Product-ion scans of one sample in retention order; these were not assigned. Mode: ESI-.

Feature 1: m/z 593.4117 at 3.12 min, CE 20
mz,intensity
120.2757,54
138.9460,49
158.0235,49
178.8475,76
237.4890,100

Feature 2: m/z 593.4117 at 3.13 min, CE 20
mz,intensity
130.5992,100
456.6187,70
550.5121,58

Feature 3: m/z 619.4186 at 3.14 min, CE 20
mz,intensity
228.5270,100

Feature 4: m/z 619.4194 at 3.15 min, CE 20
mz,intensity
619.5010,100

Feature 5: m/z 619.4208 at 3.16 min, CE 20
mz,intensity
192.2529,100

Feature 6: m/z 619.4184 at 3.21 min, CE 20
mz,intensity
357.0046,100

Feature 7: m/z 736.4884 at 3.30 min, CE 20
mz,intensity
153.0010,8
243.2016,3
277.2183,99
278.2150,8
279.2165,41
279.2367,100
280.2343,17
326.3440,3
402.2491,3
413.1924,2
456.2410,3
458.2692,5
481.0645,3
736.4825,51

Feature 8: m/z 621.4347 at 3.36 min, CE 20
mz,intensity
262.0562,100

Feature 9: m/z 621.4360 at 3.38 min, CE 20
mz,intensity
176.8403,100

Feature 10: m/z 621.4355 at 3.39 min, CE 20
mz,intensity
191.6866,100

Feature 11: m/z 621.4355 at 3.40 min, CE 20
mz,intensity
157.9821,100

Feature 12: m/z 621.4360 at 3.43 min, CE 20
mz,intensity
260.9408,100

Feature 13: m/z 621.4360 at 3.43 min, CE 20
mz,intensity
124.9206,100

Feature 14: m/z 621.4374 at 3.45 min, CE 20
mz,intensity
293.1051,100

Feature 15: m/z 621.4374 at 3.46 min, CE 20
mz,intensity
139.1539,100

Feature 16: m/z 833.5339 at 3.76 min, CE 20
mz,intensity
152.9978,6
223.0020,7
241.0139,5
255.2352,15
256.2358,4
277.2185,74
278.2271,9
279.2317,14
280.2495,4
281.2424,2
391.2209,6
513.3063,3
682.9293,3
833.5231,100

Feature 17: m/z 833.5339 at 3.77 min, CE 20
mz,intensity
169.0437,3
241.0076,18
255.2339,8
277.1787,5
277.2164,100
278.0032,3
278.2230,21
279.2384,12
391.2156,6
391.2359,3
513.3093,22
514.3179,4
774.5056,2
775.5201,5

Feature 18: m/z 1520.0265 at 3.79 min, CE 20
mz,intensity
255.2376,3
279.2373,2
743.4700,4
745.5017,100
746.5022,29
747.5024,3

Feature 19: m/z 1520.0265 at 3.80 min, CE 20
mz,intensity
745.5040,100
746.5091,29
747.4976,2

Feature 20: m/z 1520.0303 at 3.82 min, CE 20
mz,intensity
122.9377,3
745.5029,100
746.5032,29

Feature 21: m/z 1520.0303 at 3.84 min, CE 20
mz,intensity
745.4996,100
746.5076,35
747.4920,2
771.5087,9
772.5279,3
1520.0302,3

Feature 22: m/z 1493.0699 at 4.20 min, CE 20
mz,intensity
255.2247,6
279.2308,10
714.5093,100
715.5128,26
716.5154,3

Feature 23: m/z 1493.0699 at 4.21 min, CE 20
mz,intensity
255.2400,2
279.2320,7
714.5123,100
714.6914,2
715.5123,30
716.5167,2

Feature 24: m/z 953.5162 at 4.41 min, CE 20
mz,intensity
540.1656,19
541.1682,20
542.1697,16
554.1867,18
555.1885,45
556.1907,52
557.1908,22
558.1938,8
627.2113,17
628.2120,13
906.5146,14
907.5143,10
951.5099,57
953.5186,100

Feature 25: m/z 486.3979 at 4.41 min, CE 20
mz,intensity
136.0387,62
137.0477,4
347.3004,5
347.3527,4
349.3410,60
350.3437,8
350.3640,27
351.3421,17
367.3497,7
441.4018,4
442.4080,82
443.4124,74
445.4052,8
486.4004,100

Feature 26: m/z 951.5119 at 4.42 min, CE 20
mz,intensity
540.1659,17
541.1675,8
542.1685,4
554.1833,14
555.1896,39
556.1907,17
557.1906,7
626.2043,9
627.2098,9
628.2114,5
905.5060,9
906.5073,7
907.5142,6
951.5142,100

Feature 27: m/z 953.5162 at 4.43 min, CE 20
mz,intensity
540.1653,18
541.1657,19
542.1685,12
554.1772,16
555.1868,46
556.1910,42
557.1890,23
626.2004,8
627.2075,16
628.2091,10
906.5121,13
907.5092,11
951.5118,55
953.5159,100

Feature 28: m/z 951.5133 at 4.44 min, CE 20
mz,intensity
540.1657,20
541.1703,10
553.1780,4
554.1812,15
555.1896,42
556.1895,20
557.1882,7
626.2038,9
627.2076,10
628.2126,7
905.5037,10
906.5146,8
907.5134,6
951.5129,100

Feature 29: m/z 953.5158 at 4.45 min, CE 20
mz,intensity
540.1641,18
541.1688,19
542.1665,12
554.1815,16
555.1875,45
556.1895,40
557.1891,22
626.2062,7
627.2059,13
628.2072,12
906.5100,14
907.5109,10
951.5115,56
953.5149,100

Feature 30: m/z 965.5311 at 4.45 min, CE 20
mz,intensity
497.1683,4
498.1924,5
540.1631,13
541.1792,9
554.1730,11
554.2065,4
555.1875,38
556.1962,13
557.1793,4
626.2067,10
627.2147,9
905.4952,5
906.5073,4
965.5298,100

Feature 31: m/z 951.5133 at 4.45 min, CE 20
mz,intensity
540.1647,19
541.1671,9
542.1632,4
554.1808,15
555.1885,38
556.1917,20
557.1896,7
626.2030,9
627.2079,10
628.2121,6
905.5004,11
906.5085,8
907.5139,5
951.5115,100

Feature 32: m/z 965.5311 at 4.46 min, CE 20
mz,intensity
497.1777,10
540.1624,21
541.1658,5
554.1785,11
555.1851,37
556.1902,17
557.1963,5
570.2101,6
626.2058,6
627.2009,16
905.5129,8
905.5712,9
906.5032,5
965.5265,100

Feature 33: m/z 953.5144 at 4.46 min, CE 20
mz,intensity
540.1661,22
541.1667,19
542.1668,11
554.1806,15
555.1867,42
556.1896,42
557.1914,23
626.2001,8
627.2089,13
628.2087,14
906.5117,14
907.5089,11
951.5129,54
953.5140,100

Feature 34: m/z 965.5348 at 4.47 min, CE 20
mz,intensity
497.1880,6
540.1625,14
541.1700,16
542.1645,6
554.1828,17
555.1704,22
555.2007,23
556.1901,10
557.1938,9
574.2318,11
627.2222,4
905.5068,5
907.4589,5
965.5237,100

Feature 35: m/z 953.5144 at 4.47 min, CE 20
mz,intensity
540.1667,20
541.1711,21
542.1737,10
554.1838,18
555.1894,43
556.1913,41
557.1935,26
626.2052,9
627.2109,13
628.2107,13
906.5133,15
907.5138,12
951.5167,54
953.5171,100

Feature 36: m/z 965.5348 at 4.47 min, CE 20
mz,intensity
482.1511,5
540.1359,9
540.1678,25
541.1687,10
550.1891,7
554.1793,20
555.1868,24
556.1826,29
557.1830,4
626.2098,16
627.2101,6
905.5089,13
906.5070,6
965.5234,100

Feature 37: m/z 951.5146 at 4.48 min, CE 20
mz,intensity
540.1664,19
541.1688,10
542.1671,4
554.1803,14
555.1886,40
556.1887,19
557.1923,8
626.2029,10
627.2081,10
628.2114,7
905.5046,11
906.5081,8
907.5103,6
951.5124,100

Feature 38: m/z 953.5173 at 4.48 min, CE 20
mz,intensity
540.1653,19
541.1689,17
542.1679,11
554.1820,18
555.1877,45
556.1905,41
557.1925,20
627.2029,14
628.2104,11
906.5148,12
907.5142,11
908.5188,7
951.5167,56
953.5181,100

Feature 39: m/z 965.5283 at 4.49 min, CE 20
mz,intensity
497.1769,5
498.1826,4
540.1376,4
540.1719,13
541.1857,6
553.3167,4
554.1860,14
555.1840,13
556.1990,4
557.1924,4
626.2035,8
905.5071,6
906.5128,5
965.5361,100

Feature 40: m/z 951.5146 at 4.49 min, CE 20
mz,intensity
540.1688,18
541.1725,9
542.1696,4
554.1865,13
555.1915,43
556.1931,19
557.1960,8
626.2048,10
627.2124,9
628.2176,6
905.5117,9
906.5183,7
907.5242,4
951.5204,100

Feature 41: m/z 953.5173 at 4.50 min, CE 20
mz,intensity
540.1686,18
541.1697,17
542.1696,10
554.1805,15
555.1887,41
556.1900,41
557.1891,21
626.2111,8
627.2097,14
628.2094,12
906.5168,14
907.5118,9
951.5174,56
953.5201,100

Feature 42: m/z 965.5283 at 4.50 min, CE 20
mz,intensity
495.1625,4
497.1857,11
540.1479,3
540.1796,4
553.1797,3
554.2006,9
555.1892,43
556.1996,12
557.2144,3
626.1971,2
627.2196,4
905.4935,11
951.8900,3
965.5358,100

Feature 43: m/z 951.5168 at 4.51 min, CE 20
mz,intensity
540.1678,18
541.1691,9
542.1677,5
554.1841,12
555.1899,40
556.1921,21
557.1884,6
626.2027,10
627.2092,9
628.2135,4
905.5073,10
906.5197,8
907.5140,6
951.5161,100

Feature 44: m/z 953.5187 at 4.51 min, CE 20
mz,intensity
540.1698,16
541.1709,18
542.1714,12
554.1830,16
555.1852,43
556.1918,45
557.1880,21
626.2043,7
627.2090,12
628.2095,11
906.5123,11
907.5180,12
951.5165,57
953.5189,100

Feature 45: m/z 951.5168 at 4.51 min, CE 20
mz,intensity
540.1683,18
541.1705,7
542.1675,4
554.1841,13
555.1894,38
556.1914,16
557.1973,6
626.2061,7
627.2107,9
628.2148,4
905.5166,11
906.5089,8
907.5186,5
951.5195,100

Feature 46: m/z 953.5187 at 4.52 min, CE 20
mz,intensity
540.1718,16
541.1733,14
554.1827,12
555.1853,44
556.1943,31
557.1918,20
626.1884,10
627.2112,9
628.2114,9
629.2177,7
906.5110,14
907.5083,9
951.5133,48
953.5164,100

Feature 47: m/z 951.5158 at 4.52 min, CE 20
mz,intensity
540.1686,18
541.1678,8
553.1808,4
554.1835,13
555.1898,44
556.1912,18
557.1882,6
626.2040,8
627.2098,9
628.2114,6
905.5156,7
906.5092,8
907.5120,6
951.5142,100

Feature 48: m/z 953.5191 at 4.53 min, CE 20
mz,intensity
540.1714,16
541.1729,23
554.1818,20
555.1911,39
556.1873,29
557.1794,20
557.2076,9
626.1959,15
627.2111,12
628.2070,9
906.5172,11
907.5128,10
951.5120,56
953.5230,100

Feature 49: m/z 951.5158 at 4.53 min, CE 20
mz,intensity
540.1667,17
541.1780,9
542.1725,5
553.1757,5
554.1890,16
555.1912,40
556.1958,20
626.2077,9
627.2053,10
628.2081,6
905.5015,9
906.5089,8
907.5262,6
951.5140,100

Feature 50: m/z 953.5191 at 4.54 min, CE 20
mz,intensity
540.1684,20
541.1675,18
542.1756,10
554.1702,16
555.1874,56
556.1929,51
557.1938,25
626.2086,13
627.2107,14
628.2066,16
906.5176,14
907.5334,8
951.5277,73
953.5197,100

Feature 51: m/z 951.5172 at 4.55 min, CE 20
mz,intensity
540.1642,13
541.1639,8
550.2161,4
553.1855,4
554.1696,11
555.1880,32
556.1955,18
557.1829,9
626.2142,8
627.1896,8
628.2050,4
905.5231,6
906.5137,11
951.5164,100

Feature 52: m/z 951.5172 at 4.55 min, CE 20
mz,intensity
540.1578,15
541.1743,6
550.1811,5
554.1849,17
555.1944,41
556.1865,16
609.2023,5
626.1904,9
627.2232,7
628.2001,4
628.2455,6
905.5028,8
907.5141,6
951.5219,100

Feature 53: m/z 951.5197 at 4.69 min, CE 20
mz,intensity
540.1649,18
541.1809,10
542.1714,6
551.1929,4
554.1796,16
555.1890,41
556.1760,5
556.2108,8
557.1946,6
626.1936,13
627.2111,6
628.2136,9
905.5099,12
951.5082,100

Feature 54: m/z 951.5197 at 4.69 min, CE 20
mz,intensity
540.1642,30
541.1744,9
553.1782,5
554.1785,14
555.1870,49
556.1929,22
557.1828,15
626.2050,8
627.2000,14
628.1977,16
905.5123,11
906.5043,8
907.5140,12
951.5159,100

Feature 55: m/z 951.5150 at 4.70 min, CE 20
mz,intensity
540.1671,22
541.1761,7
553.1726,7
554.1885,15
555.1909,37
556.1870,26
557.1884,9
594.1955,6
626.2084,6
627.2164,10
628.2170,5
905.5198,9
906.5230,4
951.5239,100

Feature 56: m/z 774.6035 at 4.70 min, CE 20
mz,intensity
110.9843,55
111.0785,2
112.9901,2
774.6067,100

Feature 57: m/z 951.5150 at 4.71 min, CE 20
mz,intensity
540.1655,16
541.1672,7
554.1799,9
555.1883,43
556.1900,15
557.1942,8
626.2044,11
627.2051,6
628.1460,2
905.4600,2
905.5157,7
906.5217,5
907.5084,4
951.5185,100

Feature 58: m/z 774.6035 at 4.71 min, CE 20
mz,intensity
110.9852,28
112.9869,1
283.2562,4
350.8510,1
474.2927,3
521.8200,1
774.6073,100

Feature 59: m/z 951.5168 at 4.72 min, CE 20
mz,intensity
540.1631,17
541.1730,5
554.1835,11
555.1915,27
556.1905,14
557.1987,6
626.2111,8
627.2037,9
628.2160,5
905.5090,6
906.5141,7
907.5157,4
934.6165,4
951.5175,100

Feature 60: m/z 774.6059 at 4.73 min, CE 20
mz,intensity
110.9842,54
761.2205,2
774.6076,100

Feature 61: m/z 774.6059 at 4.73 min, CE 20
mz,intensity
110.9849,40
112.9844,4
113.0552,2
390.2458,1
774.6060,100

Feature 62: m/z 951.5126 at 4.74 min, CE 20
mz,intensity
278.9347,5
540.1700,15
541.1755,9
554.1763,15
555.1865,48
556.1949,24
557.1930,8
569.2071,4
626.2149,5
627.2114,4
905.5158,6
906.5058,12
907.5303,5
951.5161,100

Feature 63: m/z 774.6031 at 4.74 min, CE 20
mz,intensity
110.9850,55
742.5952,2
774.6024,100

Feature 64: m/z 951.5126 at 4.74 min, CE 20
mz,intensity
540.1655,20
541.1812,7
542.1649,3
552.1783,15
554.1781,12
555.1857,48
556.1911,22
626.2075,11
627.2090,5
628.2097,5
905.5121,9
906.5361,10
907.5281,4
951.5154,100

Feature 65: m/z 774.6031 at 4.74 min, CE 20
mz,intensity
110.9854,44
111.9925,3
112.9926,2
478.0033,1
774.6052,100

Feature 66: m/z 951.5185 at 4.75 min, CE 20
mz,intensity
540.1627,20
541.1517,11
554.1815,18
554.2261,2
555.1908,35
556.1995,19
557.1935,4
626.2203,12
627.2141,4
628.1832,7
905.5108,12
906.5038,9
907.5012,5
951.5190,100

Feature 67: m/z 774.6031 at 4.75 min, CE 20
mz,intensity
110.9839,51
111.9887,2
145.9943,1
199.1326,1
390.2568,1
774.5997,100

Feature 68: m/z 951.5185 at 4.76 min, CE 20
mz,intensity
540.1710,13
541.1721,8
554.1782,21
555.1873,36
556.1964,21
557.1877,5
626.1973,8
627.1674,7
627.2119,7
630.2169,5
905.5247,4
906.4950,10
908.4963,4
951.5128,100

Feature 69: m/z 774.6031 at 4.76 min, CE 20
mz,intensity
110.9837,46
390.2472,1
448.7012,1
772.0305,1
774.6053,100

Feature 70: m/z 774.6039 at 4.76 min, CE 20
mz,intensity
110.9842,72
111.1403,3
384.3447,1
774.6098,100

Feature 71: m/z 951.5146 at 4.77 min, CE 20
mz,intensity
540.1693,26
541.1744,7
554.1996,8
555.1860,42
556.1937,20
557.1849,10
558.1873,7
611.2097,6
626.2145,7
627.1878,11
628.2254,10
907.4659,14
907.5281,6
951.5128,100

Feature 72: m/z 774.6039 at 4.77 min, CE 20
mz,intensity
110.9868,47
111.0338,1
743.6252,1
774.6035,100

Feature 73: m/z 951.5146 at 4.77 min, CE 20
mz,intensity
441.7037,10
540.1775,28
541.1637,19
553.1841,4
555.1833,24
555.2115,21
556.1770,8
556.1996,18
556.3498,6
626.2057,6
627.2192,5
628.2170,5
905.5383,6
951.5206,100

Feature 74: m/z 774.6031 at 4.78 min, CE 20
mz,intensity
110.9852,79
249.8007,2
278.2031,4
375.2330,7
390.2202,2
544.5454,2
550.9828,2
646.6972,2
690.9340,27
768.5579,2
774.6080,100

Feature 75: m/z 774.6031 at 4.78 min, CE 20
mz,intensity
110.9856,68
111.0344,4
483.2822,2
506.3557,2
723.9448,1
774.5974,100

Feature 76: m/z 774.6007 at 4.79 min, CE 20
mz,intensity
110.9841,76
111.9925,2
186.9195,2
442.9420,2
774.6053,100

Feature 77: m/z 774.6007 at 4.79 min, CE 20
mz,intensity
110.9855,45
159.1712,1
186.9026,1
384.3625,1
390.2204,2
774.5986,100

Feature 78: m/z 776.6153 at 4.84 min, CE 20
mz,intensity
110.9837,44
110.9932,19
203.1142,3
340.3394,2
392.2524,2
392.2780,1
405.1086,1
463.7366,1
774.5864,2
776.6182,100

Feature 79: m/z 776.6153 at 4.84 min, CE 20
mz,intensity
110.9843,59
187.2373,3
392.2566,1
421.4188,1
681.6284,1
776.6252,100

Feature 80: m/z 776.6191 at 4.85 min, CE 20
mz,intensity
110.9850,68
279.2455,2
299.0272,2
338.3669,2
383.3568,1
776.6192,100

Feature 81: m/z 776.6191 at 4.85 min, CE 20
mz,intensity
110.9847,59
162.8370,2
206.8796,1
774.6978,3
776.6229,100

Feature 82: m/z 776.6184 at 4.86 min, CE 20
mz,intensity
110.9841,48
111.1382,9
112.9816,2
747.8521,2
776.6186,100

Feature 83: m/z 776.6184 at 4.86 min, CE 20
mz,intensity
110.9846,34
111.9887,1
776.6181,100

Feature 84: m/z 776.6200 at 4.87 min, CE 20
mz,intensity
110.9850,51
316.1864,2
392.2649,1
763.1609,4
776.6144,100

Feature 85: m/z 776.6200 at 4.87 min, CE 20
mz,intensity
110.9838,41
776.6177,100

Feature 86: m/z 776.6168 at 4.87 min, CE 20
mz,intensity
110.9831,46
111.9872,4
129.0273,1
392.2712,1
776.6176,100

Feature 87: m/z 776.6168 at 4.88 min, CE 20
mz,intensity
110.9857,43
111.1186,5
111.9854,1
360.7778,1
776.6147,100

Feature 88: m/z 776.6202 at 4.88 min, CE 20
mz,intensity
110.9843,53
450.3022,1
776.6184,100

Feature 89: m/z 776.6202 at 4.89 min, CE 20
mz,intensity
110.9841,47
111.9865,1
776.6202,100

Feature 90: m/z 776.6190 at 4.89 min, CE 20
mz,intensity
110.9846,64
392.2668,3
776.6141,100

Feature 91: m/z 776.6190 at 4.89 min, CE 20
mz,intensity
110.9835,37
392.2621,1
545.6014,2
776.6207,100

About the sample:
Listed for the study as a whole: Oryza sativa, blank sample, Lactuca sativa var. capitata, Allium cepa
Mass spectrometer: Waters Xevo G2 Q-Tof
Sample: growth med: soil (promix and vermiculite); organism: Allium fistulosum; cultivar: Kujou futonegi
Study: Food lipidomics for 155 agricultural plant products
